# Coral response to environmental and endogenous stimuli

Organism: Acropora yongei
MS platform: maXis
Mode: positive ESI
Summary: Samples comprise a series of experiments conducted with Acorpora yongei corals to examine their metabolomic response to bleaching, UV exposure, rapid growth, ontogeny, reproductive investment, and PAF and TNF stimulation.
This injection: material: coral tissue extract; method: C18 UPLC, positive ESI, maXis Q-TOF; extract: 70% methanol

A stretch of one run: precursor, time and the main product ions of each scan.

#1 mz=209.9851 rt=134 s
133.981 100
124.974 58
134.943 44
106.965 37
88.955 35
97.961 35
152.953 30
168.927 29
142.988 29
115.970 28
122.950 27
174.976 26
140.965 25
194.909 22

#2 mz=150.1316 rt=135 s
135.105 100
116.933 38
136.108 33
134.098 28
107.074 24
86.971 18
120.080 17
150.133 17
108.082 16
96.081 15
91.057 14
106.006 14
134.937 13
146.968 13

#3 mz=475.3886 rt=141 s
473.319 100
223.066 82
207.075 77
149.047 50
224.063 38
200.064 35
208.072 34
396.830 31
227.078 30
371.369 29
331.350 28
209.067 27
296.244 26
133.045 25

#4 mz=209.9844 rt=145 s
97.959 100
122.949 64
133.981 58
88.955 53
115.970 52
158.973 32
106.963 30
154.958 29
116.931 27
176.978 26
140.963 26
177.990 23
127.936 22
145.953 21

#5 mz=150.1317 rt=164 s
135.106 100
134.098 44
120.083 26
136.111 21
91.055 12
134.943 11
134.961 9
94.075 8
113.939 8
93.035 8
150.128 8
108.084 7
136.135 7
139.020 7

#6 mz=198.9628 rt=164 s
140.962 100
158.971 80
122.949 78
174.972 56
156.965 51
138.954 37
134.944 35
116.933 34
176.981 29
139.948 26
175.974 22
168.972 19
136.973 18
192.984 18

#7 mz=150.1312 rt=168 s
135.106 100
134.098 61
120.083 51
136.106 19
134.943 17
121.086 13
137.103 10
98.059 8
122.100 8
107.078 8
118.063 8
114.961 7
116.933 7
106.065 7

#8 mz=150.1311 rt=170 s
135.106 100
134.099 59
120.084 33
136.108 27
150.128 13
120.945 13
148.117 9
102.929 8
116.936 8
115.060 7
107.072 7
94.069 6
106.065 6
123.100 6

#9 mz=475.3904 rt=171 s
223.065 100
473.322 89
207.070 74
208.075 38
459.349 27
225.064 24
413.270 24
170.065 24
414.337 24
207.041 23
321.100 23
134.044 23
109.079 22
367.872 22

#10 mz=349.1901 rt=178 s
178.896 100
299.911 85
213.964 82
238.054 82
323.823 81
231.935 77
152.034 76
219.952 76
278.927 76
126.077 75
269.927 75
291.904 75
308.890 75
187.118 74

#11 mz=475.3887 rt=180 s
223.066 100
207.071 58
473.312 32
133.052 30
208.077 25
200.064 23
471.312 22
136.075 18
415.780 18
199.974 18
270.139 17
196.117 17
360.357 17
360.859 16

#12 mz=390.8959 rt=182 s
294.900 100
149.026 70
274.895 60
223.946 59
219.053 52
360.946 51
311.371 50
247.935 50
300.197 49
312.932 48
388.882 47
169.134 47
313.915 47
274.853 46

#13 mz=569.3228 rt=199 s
213.161 100
390.788 89
452.926 89
336.902 88
450.354 88
465.485 88
262.133 86
401.100 83
450.806 82
451.834 79
551.345 79
349.849 75
414.794 75
185.163 72

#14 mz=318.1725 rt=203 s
150.073 100
248.923 100
262.917 83
275.184 80
290.900 80
249.891 78
224.891 77
216.085 75
194.915 73
218.094 72
270.922 72
295.061 72
297.895 72
197.142 71

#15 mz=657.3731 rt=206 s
657.365 100
436.991 28
159.103 22
449.194 21
143.081 20
337.659 19
604.797 17
129.055 16
459.783 16
527.263 16
574.729 16
320.027 15
452.816 15
562.268 14

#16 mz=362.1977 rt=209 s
338.906 100
302.889 95
274.899 86
320.913 82
319.206 78
336.895 69
321.891 68
272.858 68
339.897 61
320.387 60
265.953 59
295.865 59
170.974 58
193.070 57

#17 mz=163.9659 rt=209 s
124.975 100
133.979 67
97.958 39
142.988 36
163.963 20
134.947 20
88.957 18
106.966 17
134.100 17
117.973 17
120.926 14
140.947 14
100.940 14
144.042 14

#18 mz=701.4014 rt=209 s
701.395 100
442.542 16
476.395 14
533.828 13
559.130 11
543.862 11
552.796 11
109.973 10
525.283 10
630.706 10
586.271 9
354.170 9
450.841 9
594.321 9

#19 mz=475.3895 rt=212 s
207.068 100
223.065 72
200.062 42
133.051 36
224.058 30
473.317 28
149.051 26
374.902 25
394.859 23
379.362 21
150.048 20
150.019 19
234.927 18
398.851 18

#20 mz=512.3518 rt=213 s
171.114 100
284.197 30
143.122 27
285.204 26
199.182 15
350.922 14
144.066 12
392.095 12
239.174 12
286.115 12
480.760 12
482.826 12
200.186 11
115.087 11

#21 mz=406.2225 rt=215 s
406.220 100
403.707 14
166.091 14
144.075 13
310.925 13
221.143 11
327.921 11
320.052 11
337.921 11
339.375 11
395.203 11
135.011 10
217.894 10
286.027 10

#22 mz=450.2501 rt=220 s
311.185 100
341.248 87
361.877 81
171.148 76
258.182 76
369.844 61
323.216 58
424.374 58
390.210 57
392.951 57
257.166 56
324.227 56
152.005 55
331.216 54

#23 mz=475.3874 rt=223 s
207.070 100
473.322 66
223.068 53
225.070 46
208.073 32
133.050 31
224.075 22
150.046 21
318.320 21
352.860 21
202.064 21
200.062 21
345.382 21
356.131 21

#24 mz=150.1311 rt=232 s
135.106 100
134.098 53
136.109 13
116.932 11
120.082 10
93.071 10
150.130 9
79.057 7
134.124 6
103.056 6
116.052 6
105.060 6
91.054 5
107.075 5

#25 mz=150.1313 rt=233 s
135.106 100
134.098 91
120.084 29
150.128 14
136.110 12
88.954 10
106.063 9
104.006 8
108.981 8
97.990 8
107.072 8
132.082 8
91.053 7
111.146 7

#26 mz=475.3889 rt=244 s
207.070 100
223.065 46
133.051 31
473.319 22
200.065 22
171.112 21
208.076 21
174.973 21
278.870 21
422.793 21
224.069 20
446.860 20
292.006 20
326.374 19

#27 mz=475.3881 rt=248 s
207.069 100
223.063 63
149.046 53
473.315 33
224.063 29
208.074 22
200.067 17
430.860 15
176.105 15
268.128 15
374.216 15
226.062 15
327.209 14
110.073 14

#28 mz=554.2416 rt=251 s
277.182 100
351.214 59
278.185 39
137.060 30
250.192 26
458.811 26
249.188 26
359.398 26
364.207 24
370.885 22
545.297 20
430.385 20
353.248 20
352.826 18

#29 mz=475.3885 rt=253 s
223.065 100
224.067 40
301.146 35
207.070 32
149.049 29
473.323 27
200.063 26
182.844 22
294.989 22
359.225 22
167.065 21
394.152 20
434.860 20
351.832 20

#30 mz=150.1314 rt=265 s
135.106 100
120.081 48
134.099 44
150.130 27
136.108 19
107.070 11
132.079 10
96.083 8
133.980 8
94.070 7
106.066 7
118.967 6
102.933 6
117.077 6

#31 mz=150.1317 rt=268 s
135.105 100
134.097 52
136.108 30
120.082 23
150.129 18
106.067 11
107.074 6
118.068 6
121.091 6
93.073 5
119.073 5
135.959 4
124.978 4
119.991 4

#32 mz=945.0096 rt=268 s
945.019 100
804.879 33
755.807 33
673.697 30
835.702 30
931.399 29
766.712 28
735.224 27
748.194 27
850.658 22
784.013 21
654.766 18
722.908 18
758.688 16

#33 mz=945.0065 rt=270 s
945.013 100
256.146 74
229.095 67
787.622 65
697.216 59
546.157 54
761.277 53
767.699 52
638.315 50
349.228 49
611.310 49
655.280 49
414.256 46
812.156 42

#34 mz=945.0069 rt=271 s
945.003 100
205.078 36
635.839 36
699.383 32
761.162 30
603.208 29
749.845 28
828.177 28
885.581 25
653.850 22
821.753 22
740.766 20
625.723 18
943.048 18

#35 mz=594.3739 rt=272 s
576.352 100
104.108 31
132.104 21
558.341 19
577.352 17
559.344 16
468.397 16
472.238 16
178.110 15
438.020 15
356.428 13
419.921 13
209.081 12
552.837 12

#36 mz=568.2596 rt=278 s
277.181 100
351.215 46
231.176 16
249.185 16
278.186 13
137.059 11
364.217 10
352.222 9
250.193 7
383.242 7
161.105 6
203.178 6
382.972 5
193.127 5

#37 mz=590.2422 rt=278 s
405.226 100
277.181 45
207.996 34
249.187 23
503.203 22
406.227 19
590.240 15
423.233 14
437.528 14
444.860 13
460.817 13
481.302 13
278.188 13
367.086 12

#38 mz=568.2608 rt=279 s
277.181 100
351.214 30
249.185 17
231.180 17
278.183 15
352.219 14
295.191 8
364.205 8
426.969 7
155.013 7
383.247 7
467.828 7
250.187 7
438.994 7

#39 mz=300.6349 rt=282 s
244.134 100
253.144 84
236.939 82
113.988 69
235.137 66
213.135 63
199.103 61
256.076 60
228.054 59
258.902 59
235.043 56
234.122 54
198.089 54
277.211 54

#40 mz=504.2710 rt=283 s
486.260 100
343.201 73
373.347 71
411.962 66
310.848 57
303.839 57
348.882 56
257.189 55
370.881 51
144.076 48
392.053 48
350.989 47
162.016 46
245.048 44

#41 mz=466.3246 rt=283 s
337.251 100
412.286 82
319.244 58
209.134 51
225.164 47
227.147 40
320.248 30
198.112 27
229.160 26
163.116 26
413.290 25
213.166 24
158.082 23
227.174 22

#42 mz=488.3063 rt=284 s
488.300 100
413.262 42
470.280 18
315.893 17
331.344 17
398.838 17
387.941 16
320.886 15
234.951 14
276.885 14
220.936 14
343.207 14
313.210 13
370.887 13

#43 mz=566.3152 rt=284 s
184.074 100
277.183 63
351.224 35
137.077 27
278.186 24
564.332 24
161.100 22
564.285 22
185.080 21
536.217 20
352.209 19
331.231 19
372.897 18
487.786 18

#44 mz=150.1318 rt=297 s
135.105 100
134.098 60
120.083 29
150.131 13
106.068 8
136.111 7
108.084 5
87.114 5
95.076 4
132.081 4
122.060 4
118.065 4
134.945 4
88.020 4

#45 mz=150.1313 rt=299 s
135.105 100
134.098 51
120.082 35
136.108 19
150.130 12
122.096 6
133.076 5
137.981 4
93.058 4
122.018 4
115.055 4
93.073 4
107.074 4
132.964 4

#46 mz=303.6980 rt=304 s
184.075 100
125.003 32
107.084 24
263.903 24
260.913 19
132.004 19
270.921 18
211.916 17
159.083 17
294.688 17
205.959 17
246.986 16
214.919 16
220.948 16

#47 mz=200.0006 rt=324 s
158.971 100
174.971 72
122.951 69
150.978 55
138.954 50
156.965 49
140.962 40
176.983 33
120.954 32
150.955 32
171.857 23
113.937 21
134.903 21
117.027 20

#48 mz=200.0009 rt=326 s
158.969 100
122.950 71
176.982 62
156.964 49
140.960 32
138.956 32
124.947 24
150.955 16
168.968 15
174.972 14
177.982 14
174.999 14
136.970 13
141.966 13

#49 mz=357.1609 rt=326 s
156.037 100
276.130 70
147.033 57
228.058 47
293.057 45
195.106 29
158.996 26
183.042 23
237.066 21
275.119 20
357.158 19
191.027 19
98.976 17
311.069 17

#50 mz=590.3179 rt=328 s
405.300 100
406.305 43
331.264 30
184.076 16
173.022 14
289.216 13
418.290 12
387.290 10
349.275 10
175.149 10
350.274 9
407.304 9
423.325 8
369.297 7

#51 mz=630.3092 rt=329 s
207.999 100
445.287 35
405.302 29
428.287 27
435.200 24
427.295 22
551.275 22
531.535 21
494.830 19
146.983 19
547.231 18
419.937 18
195.001 17
252.025 17

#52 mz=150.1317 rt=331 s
135.105 100
134.097 62
150.128 23
120.082 17
136.107 8
106.068 6
116.938 5
93.073 4
134.944 4
148.114 4
105.055 3
118.065 3
117.062 3
94.065 3

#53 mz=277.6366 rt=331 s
184.074 100
112.992 72
240.097 65
125.002 62
181.027 56
194.909 50
91.057 37
166.065 36
195.908 35
134.944 34
110.972 30
192.958 29
188.965 28
225.085 26

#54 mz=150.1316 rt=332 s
135.105 100
134.098 57
120.082 24
136.108 19
150.129 12
107.074 11
134.943 8
148.112 7
106.066 6
122.101 6
97.994 5
121.087 5
119.075 5
107.090 4

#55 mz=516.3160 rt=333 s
184.074 100
185.077 13
125.002 12
353.117 7
181.045 7
323.873 6
168.069 6
431.863 6
261.113 6
402.827 5
361.873 5
426.997 5
370.786 5
380.859 5

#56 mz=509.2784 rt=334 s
509.271 100
218.079 19
184.990 18
368.280 16
229.067 16
274.896 15
441.474 15
284.878 14
391.351 14
412.212 14
380.956 14
363.803 13
333.877 13
328.866 13

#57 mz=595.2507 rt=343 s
293.055 100
313.148 97
331.157 39
158.998 39
275.044 33
199.029 30
219.017 25
549.242 21
217.040 18
185.013 17
276.053 15
542.220 14
311.065 14
314.150 14

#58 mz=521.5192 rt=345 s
184.076 100
185.078 39
498.488 22
518.327 19
442.488 19
186.079 18
360.920 17
420.835 16
348.990 16
175.108 16
359.258 16
449.730 16
424.858 15
451.517 15

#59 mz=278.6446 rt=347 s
184.073 100
240.100 58
162.949 42
125.001 30
166.066 29
112.993 28
136.932 28
104.107 20
224.106 19
181.028 18
134.941 14
131.001 14
118.921 13
110.979 12

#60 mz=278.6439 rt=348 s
156.039 100
131.003 82
184.075 35
98.976 34
149.013 27
203.023 24
112.991 24
132.006 23
105.070 22
97.029 21
119.085 20
149.065 19
191.022 17
157.042 16

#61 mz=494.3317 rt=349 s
184.074 100
333.243 100
492.325 51
135.118 50
405.260 49
145.054 40
241.195 36
127.039 35
173.132 34
389.267 29
107.085 26
242.196 24
159.118 24
161.132 23

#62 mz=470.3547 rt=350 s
236.151 100
237.152 22
144.099 20
162.119 13
467.811 13
145.054 13
313.210 12
161.133 11
308.907 11
309.244 11
284.857 11
160.994 10
363.959 10
368.869 10

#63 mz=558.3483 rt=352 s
499.269 100
500.267 33
395.981 17
171.024 16
461.766 16
308.156 15
258.979 15
374.775 14
457.227 14
198.085 13
184.068 13
301.136 12
501.279 12
175.150 12

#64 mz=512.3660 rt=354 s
104.109 100
132.103 38
159.118 24
178.110 19
377.075 17
437.486 17
133.101 17
359.889 16
237.186 15
227.189 15
240.107 14
394.278 14
428.842 14
135.012 14

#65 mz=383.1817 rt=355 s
302.149 100
156.037 83
303.146 39
237.066 38
313.211 36
293.058 35
383.177 34
311.065 33
184.082 27
159.000 25
110.016 23
157.024 23
147.031 22
312.922 22

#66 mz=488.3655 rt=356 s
488.370 100
235.098 84
428.315 81
178.110 80
241.052 78
260.085 77
363.223 77
421.244 77
325.221 76
104.106 74
132.107 73
309.951 73
203.908 72
314.918 72

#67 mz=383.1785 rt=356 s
228.055 100
302.150 66
293.055 58
221.120 47
237.059 46
313.200 45
383.175 43
367.200 36
156.035 35
109.102 34
283.962 33
126.028 32
329.896 30
346.163 29

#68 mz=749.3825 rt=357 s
547.791 100
384.180 98
598.778 85
645.126 81
383.178 78
444.298 76
587.278 76
288.162 75
445.297 75
293.089 69
311.115 69
363.086 69
634.815 69
106.070 67

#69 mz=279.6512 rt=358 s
184.075 100
181.028 58
125.000 50
166.067 48
240.098 44
162.949 39
112.993 34
105.072 29
104.109 27
192.956 26
195.912 25
147.033 19
252.920 19
196.001 18

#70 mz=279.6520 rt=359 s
184.073 100
125.003 77
240.098 64
162.952 58
181.026 45
104.107 44
192.959 35
224.096 33
228.982 31
198.966 30
112.991 29
210.968 26
241.102 25
213.932 23

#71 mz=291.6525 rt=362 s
184.073 100
125.001 72
162.951 72
112.988 57
185.078 45
210.965 43
240.098 41
157.029 39
186.082 38
265.858 38
139.034 38
198.984 36
246.039 36
221.928 35

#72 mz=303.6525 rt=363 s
184.076 100
240.102 55
212.238 47
112.992 40
125.000 21
181.026 19
296.060 19
237.078 18
166.064 18
144.047 18
167.044 17
191.035 16
254.877 16
297.112 15

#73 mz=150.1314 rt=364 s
135.105 100
134.097 60
120.082 20
150.130 15
107.072 8
121.083 8
136.109 8
106.069 6
116.932 5
119.069 5
93.073 4
117.065 3
110.974 3
115.060 3

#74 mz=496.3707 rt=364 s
236.150 100
478.348 22
237.155 20
144.104 8
311.954 7
163.153 6
363.033 6
433.835 5
304.033 5
293.024 5
478.425 5
340.106 5
479.354 5
377.902 5

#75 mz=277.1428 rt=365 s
131.004 100
156.038 54
191.025 38
147.032 34
97.032 30
233.036 21
149.014 19
203.026 17
171.091 17
127.035 16
159.000 15
218.923 14
95.088 12
212.946 12

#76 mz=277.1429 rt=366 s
156.036 100
131.003 84
147.033 34
149.016 33
118.029 31
219.021 28
201.011 27
109.026 26
91.053 21
191.020 21
127.039 21
93.069 20
233.032 19
124.027 19

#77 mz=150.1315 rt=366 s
135.106 100
134.098 50
120.082 33
150.128 17
136.111 13
119.073 5
132.086 5
107.068 5
94.063 4
106.070 3
93.071 3
118.064 3
108.083 3
110.979 3

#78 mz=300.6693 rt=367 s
104.108 100
132.104 50
234.136 46
184.076 23
178.110 22
190.145 20
237.079 19
240.097 19
133.107 18
110.972 17
215.060 15
226.114 14
270.282 13
192.960 13

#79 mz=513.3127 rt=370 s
132.107 100
177.168 47
358.395 44
393.362 44
305.360 44
340.991 44
396.787 44
374.197 41
295.150 40
355.357 40
390.970 40
213.071 39
266.901 39
145.100 38

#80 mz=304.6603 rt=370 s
184.075 100
240.101 87
125.002 75
104.109 56
181.028 54
162.948 30
166.064 30
131.087 27
105.074 24
192.957 20
112.993 19
149.033 19
180.955 19
185.076 19

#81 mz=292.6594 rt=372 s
184.074 100
240.099 97
125.003 47
104.109 30
139.051 30
180.960 28
210.092 28
181.024 27
228.980 21
252.895 21
273.111 20
167.039 19
230.939 19
235.091 18

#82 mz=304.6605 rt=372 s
184.074 100
240.099 50
125.002 43
104.106 41
162.950 35
166.066 25
155.020 23
210.969 23
212.239 23
219.091 23
243.137 23
147.028 23
192.959 23
276.026 23

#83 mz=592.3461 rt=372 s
146.983 100
533.259 95
104.109 90
534.268 38
147.985 27
531.251 27
409.263 26
410.271 25
264.060 23
387.290 22
385.276 19
496.891 18
454.121 18
535.273 16

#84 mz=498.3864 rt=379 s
236.151 100
184.077 14
480.368 8
104.107 7
481.368 7
237.149 6
341.859 5
99.083 5
256.127 5
283.174 5
200.129 5
162.109 5
131.095 5
252.092 4

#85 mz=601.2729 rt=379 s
307.007 100
373.258 100
239.232 84
405.112 79
441.249 79
435.661 78
104.996 74
364.407 74
466.796 74
430.224 72
313.276 71
335.104 71
95.085 70
187.013 70

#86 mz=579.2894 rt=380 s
353.266 100
354.272 36
341.052 22
230.992 20
519.236 13
249.005 13
355.275 10
149.019 8
385.226 8
199.055 8
342.059 7
473.965 6
279.213 6
301.226 6

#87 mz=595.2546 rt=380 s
282.980 100
264.969 74
357.018 62
577.232 61
375.024 57
535.223 51
313.201 45
265.976 44
246.963 42
295.196 40
369.230 37
534.270 35
104.109 34
300.988 32

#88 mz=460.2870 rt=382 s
417.239 100
176.994 93
418.241 22
195.004 16
120.969 15
337.271 12
136.931 9
419.247 9
146.000 8
399.227 7
192.961 6
433.209 6
210.968 6
284.301 5

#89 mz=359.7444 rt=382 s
136.928 100
154.944 78
270.166 73
209.119 68
295.208 57
292.881 55
260.734 54
260.765 50
184.071 47
237.049 45
197.984 43
293.143 43
225.148 42
267.103 42

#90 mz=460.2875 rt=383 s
176.994 100
417.237 87
146.000 22
418.246 18
120.967 14
399.228 11
337.271 8
195.007 7
266.281 6
268.289 6
285.293 6
451.205 6
284.296 5
210.967 5

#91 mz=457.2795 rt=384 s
417.238 100
176.992 23
399.233 10
418.245 7
284.300 5
214.917 5
376.167 5
433.195 5
324.353 4
418.080 4
234.912 4
414.259 4
202.022 4
398.025 4
